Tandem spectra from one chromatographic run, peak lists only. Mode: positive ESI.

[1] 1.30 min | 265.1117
strong (>30%): 122.084 144.003
medium (5-30%): 127.009 139.047
weak (<5%): 81.057 155.970

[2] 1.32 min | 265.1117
strong (>30%): 122.068 144.054
medium (5-30%): 127.045 139.031
weak (<5%): 81.057 156.019

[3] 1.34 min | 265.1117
strong (>30%): 122.066 144.011
medium (5-30%): 127.071 139.072
weak (<5%): 81.070 156.009

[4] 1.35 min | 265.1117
strong (>30%): 122.063 144.061
medium (5-30%): 127.057 139.049
weak (<5%): 81.028 156.004

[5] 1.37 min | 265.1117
strong (>30%): 122.043 144.051
medium (5-30%): 127.037 139.066
weak (<5%): 81.082 156.046

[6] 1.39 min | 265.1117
strong (>30%): 122.074 139.039 144.034
medium (5-30%): 127.038
weak (<5%): 81.050 126.015 156.004

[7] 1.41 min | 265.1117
strong (>30%): 122.081 139.049 144.007
medium (5-30%): 127.033
weak (<5%): 81.058 155.997

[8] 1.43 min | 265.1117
strong (>30%): 122.060 139.029 144.001
medium (5-30%): 127.027
weak (<5%): 81.071 155.997 196.931

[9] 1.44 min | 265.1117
strong (>30%): 122.057 139.035 144.038
medium (5-30%): 127.064
weak (<5%): 81.027 156.011

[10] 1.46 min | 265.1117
strong (>30%): 122.040 139.030 144.015
medium (5-30%): 127.060
weak (<5%): 81.056 126.013 156.099

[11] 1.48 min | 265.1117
strong (>30%): 122.079 139.024 144.015
medium (5-30%): 127.024
weak (<5%): 81.077 156.012

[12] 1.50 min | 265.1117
strong (>30%): 122.069 139.042 144.042
medium (5-30%): 127.044
weak (<5%): 81.067 156.069

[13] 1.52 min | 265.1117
strong (>30%): 122.114 139.044 143.998
medium (5-30%): 127.040
weak (<5%): 81.062 155.948

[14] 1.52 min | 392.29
strong (>30%): 148.992
medium (5-30%): 150.054 166.950 278.899
weak (<5%): 121.055 167.977 260.250 260.831 280.024

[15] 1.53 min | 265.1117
strong (>30%): 122.080 139.044 144.021
medium (5-30%): 127.039
weak (<5%): 81.073 156.020

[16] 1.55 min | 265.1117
strong (>30%): 122.043 139.081 143.995
medium (5-30%): 127.093
weak (<5%): 81.051 156.014

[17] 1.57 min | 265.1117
strong (>30%): 122.086 127.034 139.050 144.032
weak (<5%): 81.062 122.965 145.026 155.997 207.105 222.851 223.967

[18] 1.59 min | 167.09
strong (>30%): 125.913 139.098
medium (5-30%): 122.031 140.022
weak (<5%): 81.058 123.073

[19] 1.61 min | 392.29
strong (>30%): 148.982
medium (5-30%): 150.012 166.961 278.927
weak (<5%): 167.977 260.145 260.827 279.982

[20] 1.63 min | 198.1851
strong (>30%): 198.183
medium (5-30%): 138.998
weak (<5%): 69.059 72.035 79.081 83.068 86.014 93.129 97.010 100.101 105.112 110.992 112.080 114.115 121.108 125.067 127.053 135.116 137.045 138.037 140.909 142.129 150.982 155.145 156.924 167.100

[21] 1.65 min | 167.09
strong (>30%): 139.055
medium (5-30%): 122.034 125.924 140.102
weak (<5%): 116.036

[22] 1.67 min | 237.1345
strong (>30%): 200.118 207.091
medium (5-30%): 110.069 122.049 137.086 139.098 148.066 164.063 165.087 176.084 178.101 190.093 191.048 201.087 202.088 208.151
weak (<5%): 81.063 107.079 121.085 123.110 124.163 131.092 138.128 149.042 160.042 161.075 162.001 163.074 166.176 175.071 177.049 179.150 180.127 189.032 192.045 196.134

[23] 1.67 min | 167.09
strong (>30%): 125.937 139.094
medium (5-30%): 116.003 122.052 140.059
weak (<5%): 123.070 125.099 149.049

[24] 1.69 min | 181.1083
strong (>30%): 122.067 139.028
medium (5-30%): 81.057 123.026 140.085
weak (<5%): 100.984 110.068 116.915 121.110 136.062 137.999 152.005 153.104

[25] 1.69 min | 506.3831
strong (>30%): 288.276 307.309 326.018 345.934 432.970 461.982 465.919 469.772 475.435
medium (5-30%): 160.880 269.197 309.083 349.358 352.917 359.923 368.046 368.965 374.894 391.044 434.000 443.878 458.523 459.891 461.197 472.130 483.534

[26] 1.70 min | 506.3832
strong (>30%): 346.233 362.381 364.391 432.739 461.901 464.955 478.767
medium (5-30%): 149.120 179.167 182.139 201.108 281.131 283.105 303.164 307.950 318.132 326.376 344.193 378.862 399.199 405.195 432.167 433.290 463.005 465.777 469.690 470.200
weak (<5%): 164.000

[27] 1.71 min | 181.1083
strong (>30%): 122.064 139.102
medium (5-30%): 81.049 123.031 140.060
weak (<5%): 101.038 110.087 120.947 135.042 136.100 137.840 145.172 152.008 153.166 164.141

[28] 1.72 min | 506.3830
strong (>30%): 334.733 347.017 425.993 427.985 461.165 461.718 462.532 465.554
medium (5-30%): 177.130 227.212 264.862 276.035 281.281 309.167 329.886 346.143 360.884 374.969 400.116 417.083 424.952 450.206 453.865 464.823
weak (<5%): 332.083 348.167

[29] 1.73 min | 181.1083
strong (>30%): 122.023 139.036 139.998
medium (5-30%): 110.125 123.034 152.993
weak (<5%): 82.012 93.079 107.144 125.148 135.092 135.958 137.120 138.047 149.011 149.996 154.117

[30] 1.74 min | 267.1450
strong (>30%): 122.055 237.129 239.148
medium (5-30%): 123.091 124.038 139.099 209.113 221.130 222.066 238.114 240.070
weak (<5%): 81.002 143.983 150.082 167.053 192.110 204.104 210.103 219.115 231.055

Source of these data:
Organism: Thalassiosira pseudonana
Instrument: Thermo Scientific LTQ FT Ultra
Preparation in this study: Extracts reconstituted in 90:10 water:acetonitrile; reverse-phase Synergi Fusion-RP column; LTQ FT Ultra, ESI positive, m/z 100-1000.
This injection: method: reverse phase LC, LTQ FT Ultra, ESI positive; extract: 90:10 water:acetonitrile
Project: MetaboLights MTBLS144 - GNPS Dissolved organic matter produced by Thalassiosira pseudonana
